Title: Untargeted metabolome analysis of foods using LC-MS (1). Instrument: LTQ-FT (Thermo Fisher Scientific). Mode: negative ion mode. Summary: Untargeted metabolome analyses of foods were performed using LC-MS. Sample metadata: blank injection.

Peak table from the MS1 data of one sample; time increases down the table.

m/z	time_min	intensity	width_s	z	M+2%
265.146	94.93	9.5e2	23	-	-
790.478	94.93	9.5e2	13	-	-
1104.814	94.93	9.2e2	30	-	-
490.125	94.93	9.2e2	23	-	-
602.163	94.93	8.7e2	19	-	-
588.147	94.93	7.5e2	13	-	-
556.177	94.93	7.2e2	16	-	-
602.127	94.93	6.4e2	29	-	-
878.367	94.93	5.8e2	66	-	-
840.395	94.93	5.7e2	13	-	-
536.093	94.93	5.1e2	66	-	-
620.173	94.99	2.1e3	16	-	-
550.135	94.99	2.1e3	13	-	-
830.404	94.99	1.9e3	16	1	45
570.192	94.99	1.9e3	13	-	-
519.208	94.99	1.8e3	219	-	-
794.465	94.99	1.7e3	13	-	-
1078.745	94.99	1.7e3	10	-	-
524.188	94.99	1.5e3	13	-	-
1088.774	94.99	1.5e3	13	-	-
552.132	94.99	1.4e3	16	-	-
794.428	94.99	1.3e3	16	-	-
804.457	94.99	1.2e3	23	-	-
780.450	94.99	1.1e3	16	-	-
790.443	94.99	1.1e3	13	-	-
876.371	94.99	9.9e2	16	-	-
460.359	94.99	9.4e2	36	-	-
492.122	94.99	9.4e2	13	-	-
502.208	94.99	9.3e2	46	-	-
560.163	94.99	8.2e2	13	-	-
514.159	94.99	7.7e2	13	-	-
826.418	94.99	7.6e2	23	-	-
482.422	94.99	7.2e2	33	-	-
570.156	94.99	6.8e2	16	-	-
368.288	94.99	6.2e2	66	-	-
486.138	94.99	6.1e2	43	-	-
957.117	94.99	5.8e2	162	-	-
750.981	94.99	5.6e2	86	-	-
552.419	95.04	1.5e3	29	-	-
424.935	95.04	1.3e3	19	-	-
